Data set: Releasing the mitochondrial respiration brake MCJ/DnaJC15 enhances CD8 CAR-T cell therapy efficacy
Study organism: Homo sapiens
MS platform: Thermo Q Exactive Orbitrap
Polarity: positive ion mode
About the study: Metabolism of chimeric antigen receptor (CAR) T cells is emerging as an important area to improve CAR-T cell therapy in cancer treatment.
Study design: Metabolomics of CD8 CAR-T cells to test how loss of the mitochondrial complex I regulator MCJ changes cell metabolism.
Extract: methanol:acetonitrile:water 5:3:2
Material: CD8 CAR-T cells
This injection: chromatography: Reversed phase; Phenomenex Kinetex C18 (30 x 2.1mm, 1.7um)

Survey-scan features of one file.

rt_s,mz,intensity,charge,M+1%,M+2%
10,556.642,3.7e5,-,-,-
10,558.640,3.6e5,-,-,-
10,322.033,3.6e5,-,-,-
10,502.678,3.1e5,-,-,-
10,472.920,2.8e5,-,-,-
10,719.023,2.8e5,-,-,-
10,496.687,2.6e5,-,-,-
10,274.791,2.5e5,-,-,-
10,451.121,2.4e5,-,-,-
10,277.062,1.7e7,1,8,9
10,398.987,4.5e6,1,10,72
10,456.945,3.1e6,1,9,86
10,514.904,1.5e6,-,-,-
10,574.860,1.5e6,-,-,-
10,320.036,1.1e6,-,-,-
10,460.939,9.7e5,-,-,-
10,576.857,9.4e5,-,-,-
10,114.066,8.6e5,-,-,-
10,634.815,7.7e5,-,-,-
10,377.005,7.1e5,-,-,-
10,690.777,4.8e5,-,-,-
10,260.815,4.0e5,-,-,-
10,414.961,4.0e5,-,-,-
10,365.105,3.6e5,-,-,-
10,379.991,3.4e5,-,-,-
10,356.776,3.2e5,-,-,-
10,636.813,3.2e5,-,-,-
10,414.735,3.1e5,-,-,-
10,578.854,2.9e5,-,-,-
10,776.981,2.8e5,-,-,-
10,808.691,2.6e5,-,-,-
10,460.714,2.5e5,-,-,-
10,132.987,2.4e5,-,-,-
10,717.026,2.4e5,-,-,-
10,178.059,2.3e5,-,-,-
10,834.941,2.3e5,-,-,-
10,175.119,1.1e7,1,7,-
10,298.154,8.2e6,1,9,4
10,280.847,2.3e6,-,-,-
10,169.058,2.2e6,-,-,-
10,338.806,1.6e6,-,-,-
10,398.761,1.6e6,-,-,-
10,340.803,1.5e6,-,-,-
10,282.844,1.4e6,-,-,-
10,372.738,1.3e6,-,-,-
10,396.764,1.2e6,-,-,-
10,430.696,1.2e6,-,-,-
10,432.694,1.1e6,-,-,-
10,456.720,1.1e6,-,-,-
10,374.735,1.1e6,-,-,-
10,314.779,1.0e6,-,-,-
10,572.863,1.0e6,-,-,-
10,518.898,9.5e5,-,-,-
10,601.109,8.7e5,-,-,-
10,400.758,8.6e5,-,-,-
10,256.069,7.9e5,-,-,-
10,156.077,7.8e5,-,-,-
10,632.818,7.6e5,-,-,-
10,316.776,7.4e5,-,-,-
10,312.782,7.2e5,-,-,-
10,458.717,7.0e5,-,-,-
10,147.113,6.8e5,-,-,-
10,434.691,6.8e5,-,-,-
10,658.842,6.8e5,-,-,-
10,488.655,6.6e5,-,-,-
10,514.678,6.5e5,-,-,-
10,454.723,6.5e5,-,-,-
10,377.995,6.4e5,-,-,-
10,490.652,6.3e5,-,-,-
10,516.675,6.1e5,-,-,-
10,600.883,5.9e5,-,-,-
10,370.741,5.5e5,-,-,-
10,598.886,5.5e5,-,-,-
10,376.732,5.2e5,-,-,-
10,428.699,5.1e5,-,-,-
10,659.068,4.9e5,-,-,-
10,716.801,4.9e5,-,-,-
10,750.733,4.7e5,-,-,-
10,492.649,4.6e5,-,-,-
10,748.736,4.6e5,-,-,-
10,574.634,4.5e5,-,-,-
10,151.048,4.4e5,-,-,-
10,379.002,4.4e5,-,-,-
10,572.637,4.4e5,-,-,-
10,552.877,4.3e5,-,-,-
10,548.610,4.3e5,-,-,-
10,512.681,4.1e5,-,-,-
10,630.821,4.0e5,-,-,-
10,158.092,3.9e5,-,-,-
10,546.613,3.7e5,-,-,-
10,782.442,3.7e5,-,-,-
10,780.445,3.7e5,-,-,-
10,726.753,3.6e5,-,-,-
10,550.607,3.6e5,-,-,-
10,752.730,3.5e5,-,-,-
10,435.953,3.4e5,1,43,100
10,714.803,3.3e5,2,66,-
10,660.840,3.3e5,-,-,-
10,152.032,3.3e5,-,-,-
10,603.106,3.1e5,-,-,-
10,661.064,3.0e5,-,-,-
10,774.759,3.0e5,-,-,-
10,718.798,2.9e5,-,-,-
10,694.770,2.9e5,-,-,-
10,776.757,2.8e5,-,-,-
10,296.821,2.8e5,-,-,-
10,606.568,2.7e5,-,-,-
10,554.875,2.6e5,-,-,-
10,518.672,2.6e5,-,-,-
10,728.750,2.6e5,-,-,-
10,632.593,2.6e5,-,-,-
10,630.596,2.5e5,-,-,-
10,834.717,2.4e5,-,-,-
10,318.773,2.2e5,-,-,-
10,477.204,2.9e7,1,17,9
10,240.095,1.7e7,-,-,-
10,262.077,5.3e6,-,-,-
10,737.285,4.2e6,1,29,18
10,460.987,2.6e6,1,8,33
10,383.116,1.9e6,1,14,-
10,518.946,1.3e6,-,-,-
10,540.927,9.2e5,-,-,-
10,515.160,9.2e5,-,-,-
10,520.942,9.1e5,-,-,-
10,482.969,7.6e5,-,-,-
10,413.217,7.4e5,-,-,-
10,352.165,6.5e5,-,-,-
10,542.924,6.2e5,-,-,-
10,144.048,5.8e5,-,-,-
10,441.151,5.3e5,-,-,-
10,656.845,5.3e5,-,-,-
10,578.901,5.0e5,-,-,-
10,122.071,5.0e5,-,-,-
10,364.829,4.9e5,-,-,-
10,522.156,4.6e5,-,-,-
10,162.112,4.4e5,-,-,-
10,258.866,4.3e5,-,-,-
10,422.788,4.1e5,-,-,-
10,576.904,4.1e5,-,-,-
10,344.844,3.8e5,-,-,-
10,636.859,3.8e5,-,-,-
10,425.010,3.8e5,-,-,-
10,721.068,3.7e5,-,-,-
10,480.746,3.5e5,-,-,-
10,458.764,3.4e5,-,-,-
10,370.175,3.4e5,-,-,-
10,482.743,3.3e5,-,-,-
10,113.107,3.2e5,-,-,-
10,260.862,3.0e5,-,-,-
10,460.761,2.6e5,-,-,-
10,493.911,2.6e5,-,-,-
10,484.965,2.5e5,-,-,-
10,120.065,2.4e5,-,-,-
10,634.862,2.4e5,-,-,-
10,779.026,2.2e5,-,-,-
11,499.186,1.5e7,1,17,9
11,403.029,6.8e6,1,8,4
11,142.948,5.0e6,-,-,-
11,130.050,4.4e6,1,6,-
11,521.168,3.0e6,1,17,11
11,116.070,2.7e6,-,-,-
11,284.889,2.3e6,-,-,-
11,342.847,1.2e6,-,-,-
11,132.077,9.9e5,-,-,-
11,663.109,9.6e5,1,20,-
11,306.871,6.2e5,-,-,-
11,400.806,6.1e5,-,-,-
11,759.267,5.9e5,1,35,-
11,580.946,5.6e5,-,-,-
11,320.866,5.2e5,-,-,-
11,544.969,4.8e5,-,-,-
11,402.803,4.1e5,-,-,-
11,602.928,3.9e5,-,-,-
11,124.937,3.3e5,-,-,-
11,439.994,3.1e5,-,-,-
11,419.002,2.8e5,-,-,-
11,310.999,2.7e5,-,-,-
11,664.928,2.5e5,-,-,-
11,184.061,2.4e5,-,-,-
11,266.878,2.4e5,-,-,-
11,522.987,2.5e6,1,8,-
11,478.194,1.5e6,-,-,-
11,382.036,1.1e6,-,-,-
11,404.847,9.2e5,-,-,-
11,641.128,5.4e5,-,-,-
11,783.068,5.2e5,-,-,-
11,761.086,3.1e5,-,-,-
11,781.249,2.8e5,-,-,-
11,148.060,2.3e5,-,-,-
11,218.114,1.1e7,1,9,1
11,147.076,4.8e6,1,6,-
11,456.212,4.6e6,1,19,4
11,262.907,3.7e6,-,-,-
11,382.866,2.5e6,-,-,-
11,501.005,1.3e6,-,-,-
11,354.169,1.3e6,-,-,-
11,381.047,9.8e5,-,-,-
11,258.110,9.3e5,1,10,-
11,244.896,8.8e5,-,-,-
11,642.946,8.8e5,-,-,-
11,323.011,8.1e5,-,-,-
11,385.175,7.2e5,1,11,-
11,620.964,6.6e5,-,-,-
11,502.824,5.7e5,-,-,-
11,762.905,5.2e5,-,-,-
11,740.923,3.4e5,-,-,-
11,501.994,3.2e5,-,-,-
11,619.145,3.1e5,-,-,-
11,360.054,3.0e5,-,-,-
11,739.104,2.7e5,-,-,-
11,718.942,2.4e5,-,-,-
12,239.106,2.0e8,1,9,4
12,201.087,1.1e6,1,7,-
12,467.217,6.2e5,-,-,-
12,479.023,4.2e5,-,-,-
12,359.065,3.6e5,-,-,-
12,360.883,2.8e5,-,-,-
12,84.044,2.7e5,-,-,-
12,312.195,2.7e5,-,-,-
12,598.982,2.5e5,-,-,-
12,221.096,2.4e5,-,-,-
12,284.164,1.6e6,1,11,-
12,240.925,6.6e5,-,-,-
12,198.097,5.4e5,-,-,-
12,412.984,5.0e5,1,16,-
12,293.025,3.9e5,-,-,-
12,237.091,3.7e5,-,-,-
12,391.002,3.3e5,-,-,-
12,180.087,2.9e5,-,-,-
12,315.080,2.7e5,-,-,-
12,131.118,2.3e5,-,-,-
12,98.984,3.8e6,-,-,-
12,229.118,2.0e6,1,10,-
12,293.098,1.8e6,-,-,-
12,265.111,1.8e6,-,-,-
12,370.839,7.4e5,-,-,-
12,120.966,4.3e5,-,-,-
12,392.821,4.3e5,-,-,-
12,272.862,3.8e5,-,-,-
12,356.185,3.4e5,-,-,-
12,338.902,3.2e5,-,-,-
12,140.011,3.2e5,-,-,-
12,113.107,2.8e5,-,-,-
12,145.134,2.8e5,-,-,-
12,313.889,2.5e5,-,-,-
12,411.866,2.4e5,-,-,-
12,218.943,2.3e5,-,-,-
13,118.086,7.8e6,1,5,-
13,418.193,6.0e5,1,20,-
13,268.891,4.3e5,-,-,-
13,367.959,2.8e5,-,-,-
13,102.128,1.1e7,-,-,-
13,158.118,2.5e6,-,-,-
13,348.070,1.1e6,1,10,-
13,146.092,4.0e5,-,-,-
13,112.050,3.7e5,-,-,-
13,122.060,3.3e5,-,-,-
13,150.057,2.6e7,1,4,3
13,123.055,1.2e7,1,6,-
13,168.065,6.5e6,1,8,-
13,133.032,5.6e6,1,6,4
13,183.076,2.4e6,-,-,-
13,104.053,2.1e6,-,-,-
13,200.103,1.7e6,-,-,-
13,204.123,1.6e6,-,-,-
13,169.036,1.2e6,-,-,-
13,308.091,8.9e5,-,-,-
13,357.160,7.6e5,2,27,-
13,262.128,7.0e5,-,-,-
13,239.225,6.2e5,-,-,-
13,280.139,4.5e5,-,-,-
13,155.082,3.5e5,-,-,-
13,277.176,3.1e5,-,-,-
13,250.880,2.9e5,-,-,-
13,301.954,2.9e5,-,-,-
14,137.046,2.1e7,1,5,3
14,103.131,2.0e6,-,-,-
14,148.043,1.3e6,-,-,-
14,348.857,1.2e6,-,-,-
14,229.155,7.1e5,-,-,-
14,222.085,4.5e5,-,-,-
14,215.016,3.7e5,-,-,-
14,389.884,2.9e5,-,-,-
14,138.043,2.6e5,-,-,-
14,445.826,2.3e5,-,-,-
14,130.050,3.1e7,1,5,-
14,202.180,3.2e6,-,-,-
14,84.044,1.5e6,-,-,-
14,152.032,7.8e5,-,-,-
14,259.092,5.9e5,-,-,-
14,379.923,5.6e5,-,-,-
14,166.053,5.3e5,1,13,-
14,156.077,4.7e5,-,-,-
14,281.946,3.4e5,-,-,-
14,152.071,2.6e5,-,-,-
14,401.905,2.4e5,-,-,-
14,266.113,2.1e6,-,-,-
14,204.134,1.2e6,-,-,-
14,260.124,9.5e5,-,-,-
14,121.040,9.3e5,-,-,-
14,153.041,8.5e5,-,-,-
14,238.071,2.4e5,-,-,-
14,241.154,2.4e5,-,-,-
15,136.076,1.1e7,1,8,-
15,123.044,2.5e6,-,-,-
15,147.044,2.3e6,1,11,-
15,119.049,1.9e6,-,-,-
15,118.123,1.6e6,-,-,-
15,431.954,8.3e5,-,-,-
15,263.160,6.1e5,-,-,-
15,333.977,5.5e5,-,-,-
15,118.065,4.9e5,-,-,-
15,344.134,3.0e5,-,-,-
15,182.081,4.4e7,1,10,-
15,165.055,1.6e7,1,9,-
15,204.063,2.0e6,1,11,-
15,290.123,7.0e5,-,-,-
15,268.104,6.0e5,-,-,-
15,138.066,5.2e5,-,-,-
15,453.936,3.3e5,-,-,-
15,226.045,2.8e5,-,-,-
15,95.049,2.7e5,-,-,-
15,91.054,2.6e5,-,-,-
15,271.977,2.6e5,-,-,-
15,198.087,5.9e6,1,8,-
15,297.057,3.9e6,1,9,9
15,180.077,5.0e5,-,-,-
15,319.039,4.8e5,-,-,-
16,132.102,8.2e7,1,7,-
16,86.096,2.7e7,1,6,-
16,276.144,1.6e6,1,10,-
16,381.975,1.2e6,1,7,-
16,294.154,1.0e6,1,12,-
16,283.998,9.2e5,-,-,-
16,154.084,7.7e5,-,-,-
16,415.092,5.5e5,-,-,-
16,403.957,5.1e5,-,-,-
16,152.057,4.5e5,-,-,-
16,353.092,4.4e5,-,-,-
16,133.099,3.0e5,-,-,-
16,263.024,2.9e5,-,-,-
16,325.024,2.5e5,-,-,-
16,221.998,2.4e5,-,-,-
16,366.003,2.3e5,-,-,-
16,218.139,1.6e6,-,-,-
16,151.097,7.2e5,-,-,-
16,254.161,4.5e5,-,-,-
17,160.076,8.7e5,-,-,-
17,173.078,4.9e5,-,-,-
17,170.096,2.5e5,-,-,-
17,149.023,5.9e6,1,9,-
17,291.907,1.0e6,-,-,-
17,193.930,9.3e5,-,-,-
17,151.062,4.7e5,-,-,-
17,229.907,4.0e5,-,-,-
17,211.941,3.6e5,-,-,-
17,275.935,2.2e5,-,-,-
18,332.933,4.9e5,-,-,-
18,127.050,3.5e5,-,-,-
18,310.128,5.4e5,-,-,-
18,328.139,4.2e5,1,16,-
18,267.097,3.5e5,-,-,-
18,166.086,8.7e7,1,10,-
18,120.081,5.5e7,1,8,-
18,103.054,2.6e6,-,-,-
18,118.065,2.4e6,-,-,-
18,149.060,2.0e6,-,-,-
18,131.049,1.3e6,-,-,-
18,188.068,1.0e6,-,-,-
18,317.982,8.5e5,-,-,-
18,255.982,6.9e5,-,-,-
18,415.959,6.4e5,-,-,-
18,137.046,5.3e5,-,-,-
18,190.086,5.2e5,-,-,-
18,107.049,4.1e5,-,-,-
18,302.010,4.1e5,-,-,-
18,210.050,4.1e5,-,-,-
18,250.039,2.8e5,-,-,-
18,266.011,2.7e5,-,-,-
18,167.084,2.6e5,-,-,-
19,240.180,3.9e5,-,-,-
19,195.123,3.1e6,1,7,-
19,467.695,1.3e6,2,43,-
19,458.689,7.8e5,2,42,-
19,217.105,7.6e5,-,-,-
19,100.076,7.5e5,1,5,-
19,329.029,6.9e5,-,-,-
19,312.132,5.5e5,3,39,-
19,220.118,3.2e7,1,10,1
19,202.107,3.4e6,1,10,-
19,242.100,2.9e6,1,9,-
19,184.097,1.7e6,1,9,-
19,206.139,3.6e5,-,-,-
19,131.930,2.5e5,-,-,-
19,177.958,2.4e5,-,-,-
20,302.196,3.2e6,1,16,-
20,232.154,9.8e5,1,11,-
20,157.084,5.0e5,-,-,-
20,263.102,3.7e5,1,13,-
21,234.956,2.1e6,1,3,-
